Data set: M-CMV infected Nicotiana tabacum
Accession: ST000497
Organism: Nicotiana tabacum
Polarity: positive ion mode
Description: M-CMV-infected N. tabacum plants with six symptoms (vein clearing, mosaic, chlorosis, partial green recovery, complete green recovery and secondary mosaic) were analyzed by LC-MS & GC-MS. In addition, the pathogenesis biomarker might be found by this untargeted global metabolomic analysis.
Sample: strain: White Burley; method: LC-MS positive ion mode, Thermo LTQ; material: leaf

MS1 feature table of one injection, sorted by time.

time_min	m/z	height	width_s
3.05	383.4	1.0e4	3
3.05	228.2	9.7e3	7
3.06	405.4	2.6e4	4
3.06	496.4	2.3e4	2
3.06	497.3	1.7e4	3
3.06	225.2	1.6e4	6
3.06	495.5	9.5e3	3
3.07	401.1	4.2e4	8
3.07	736.8	2.1e4	2
3.07	736.1	3.7e4	3
3.07	768.1	1.9e4	2
3.07	309.3	1.2e4	14
3.08	256.2	4.3e4	2
3.08	375.3	2.4e4	2
3.08	162.1	2.0e4	11
3.08	390.5	8.6e3	4
3.09	369.4	1.1e4	5
3.09	668.6	1.0e4	2
3.10	498.4	1.2e4	2
3.10	313.8	8.6e3	3
3.10	352.1	9.5e3	7
3.10	484.3	8.9e3	3
3.11	489.4	1.7e4	2
3.11	337.2	1.3e4	6
3.11	466.6	1.2e4	4
3.11	100.0	1.1e4	14
3.11	318.3	9.4e3	2
3.12	105.1	3.1e4	22
3.12	437.3	1.9e4	2
3.13	266.2	2.3e4	3
3.13	293.2	1.5e4	2
3.13	286.5	1.4e4	6
3.13	271.2	9.8e3	5
3.13	346.3	2.3e4	2
3.13	347.4	1.8e4	4
3.14	418.2	2.7e4	3
3.15	238.3	1.5e4	3
3.16	536.4	4.4e4	3
3.16	356.1	2.4e4	3
3.16	519.2	2.2e4	3
3.16	257.2	1.9e4	2
3.16	411.3	1.9e4	2
3.16	395.3	9.2e3	8
3.17	391.2	3.9e4	4
3.17	340.2	2.6e4	2
3.17	260.3	2.1e4	2
3.17	431.5	1.7e4	2
3.17	345.4	1.6e4	3
3.17	92.1	1.5e4	36
3.17	583.5	1.1e4	5
3.17	605.3	1.0e4	2
3.17	684.3	8.6e3	2
3.17	432.3	4.0e4	2
3.17	438.4	1.2e4	5
3.17	583.3	1.1e4	2
3.17	349.3	9.7e3	4
3.18	315.5	1.2e4	4
3.18	353.3	1.1e4	3
3.18	250.1	1.1e4	3
3.18	672.9	1.0e4	4
3.18	354.4	8.8e3	2
3.19	405.3	2.1e4	3
3.19	337.3	9.6e3	3
3.19	554.1	3.1e4	3
3.19	318.2	1.4e4	2
3.19	323.2	1.4e4	3
3.19	299.2	9.9e3	2
3.20	659.5	3.2e4	4
3.20	272.2	3.1e4	2
3.20	273.2	1.3e4	2
3.20	294.3	1.2e4	5
3.20	80.2	1.1e4	13
3.20	222.1	1.1e4	9
3.21	710.5	4.3e4	2
3.21	432.2	4.1e4	2
3.21	347.4	1.8e4	3
3.21	248.3	8.8e3	5
3.22	538.1	3.8e4	3
3.22	156.2	1.1e4	5
3.22	516.5	9.6e3	4
3.22	742.5	8.9e3	3
3.22	139.1	5.1e4	3
3.22	686.1	2.5e4	4
3.22	757.2	2.2e4	2
3.22	872.8	1.1e4	4
3.22	419.5	8.7e3	4
3.23	298.2	2.9e4	3
3.23	138.2	2.0e4	2
3.23	348.3	2.0e4	4
3.23	484.1	1.9e4	3
3.23	255.2	1.5e4	2
3.23	477.4	1.3e4	3
3.23	359.3	1.2e4	3
3.23	300.2	1.2e4	4
3.23	660.4	1.1e4	5
3.23	630.7	1.0e4	4
3.24	303.4	2.4e4	2
3.24	855.3	2.4e4	2
3.24	517.1	1.7e4	3
3.24	540.2	1.4e4	3
3.24	399.6	9.2e3	3
3.24	397.1	1.5e4	2
3.24	701.2	1.3e4	2
3.24	346.3	1.1e4	5
3.25	699.9	1.0e4	3
3.25	297.2	9.9e3	2
3.26	295.3	2.5e4	3
3.26	296.3	2.5e4	2
3.26	807.5	2.3e4	2
3.26	467.2	1.6e4	2
3.26	297.5	1.3e4	5
3.26	350.1	9.4e3	4
3.26	271.2	4.9e4	2
3.26	305.2	4.4e4	2
3.26	489.4	3.0e4	2
3.26	434.2	2.3e4	2
3.26	497.4	1.8e4	3
3.26	493.2	1.4e4	2
3.26	231.2	1.3e4	4
3.26	293.2	1.1e4	2
3.26	355.4	1.0e4	2
3.27	423.3	3.6e4	3
3.27	90.1	2.1e4	22
3.27	405.4	1.9e4	2
3.27	439.3	1.4e4	4
3.27	352.2	1.2e4	3
3.27	350.3	1.1e4	3
3.27	269.2	1.1e4	3
3.28	520.4	4.1e4	2
3.28	226.2	2.7e4	4
3.28	540.3	2.0e4	3
3.28	427.1	9.7e3	6
3.28	274.1	9.0e3	3
3.28	240.1	4.2e4	2
3.28	268.1	2.7e4	3
3.28	194.1	1.9e4	13
3.28	273.2	1.2e4	3
3.28	262.2	1.2e4	3
3.28	222.1	1.0e4	8
3.28	387.4	9.7e3	3
3.29	462.3	2.6e4	3
3.29	404.2	1.7e4	2
3.29	464.4	1.1e4	4
3.29	409.2	1.1e4	2
3.29	257.2	8.8e3	6
3.30	463.4	2.0e4	2
3.30	250.3	1.6e4	2
3.30	303.4	1.5e4	2
3.30	518.8	1.5e4	3
3.30	438.3	1.0e4	4
3.30	329.4	9.6e3	4
3.30	300.6	9.1e3	2
3.31	823.4	9.1e3	2
3.31	265.4	9.0e3	3
3.31	590.4	1.2e4	3
3.31	247.3	1.1e4	3
3.32	225.1	4.6e4	2
3.32	235.2	2.5e4	8
3.32	313.3	1.0e4	3
3.33	379.3	1.7e4	3
3.33	518.4	1.5e4	2
3.33	523.4	1.1e4	2
3.33	338.0	4.7e4	2
3.33	663.2	4.3e4	1
3.33	406.2	2.1e4	2
3.33	622.9	2.1e4	3
3.33	407.3	1.0e4	8
3.33	294.3	9.6e3	4
3.34	555.4	1.2e4	2
3.35	302.2	4.5e4	3
3.35	687.3	3.9e4	4
3.35	710.4	2.4e4	3
3.35	307.2	2.4e4	4
3.35	542.2	2.0e4	2
3.35	739.2	1.7e4	2
3.35	716.0	1.2e4	4
3.35	720.7	9.1e3	4
3.36	712.8	4.4e4	1
3.36	757.1	1.5e4	2
3.36	739.5	1.4e4	3
3.36	724.0	1.4e4	2
3.36	282.2	1.4e4	2
3.36	316.2	1.4e4	3
3.36	768.4	1.3e4	1
3.36	758.1	1.2e4	2
3.36	760.4	1.1e4	3
3.36	315.2	1.4e4	2
3.36	331.3	1.2e4	6
3.36	295.3	1.2e4	4
3.37	215.2	2.1e4	3
3.37	387.1	1.6e4	2
3.38	268.1	4.1e4	2
3.38	564.5	2.5e4	2
3.38	129.1	2.1e4	21
3.38	108.0	9.8e3	17
3.38	390.7	1.7e4	6
3.38	273.3	1.6e4	2
3.38	262.1	1.5e4	2
3.38	473.6	1.3e4	3
3.38	340.3	9.7e3	4
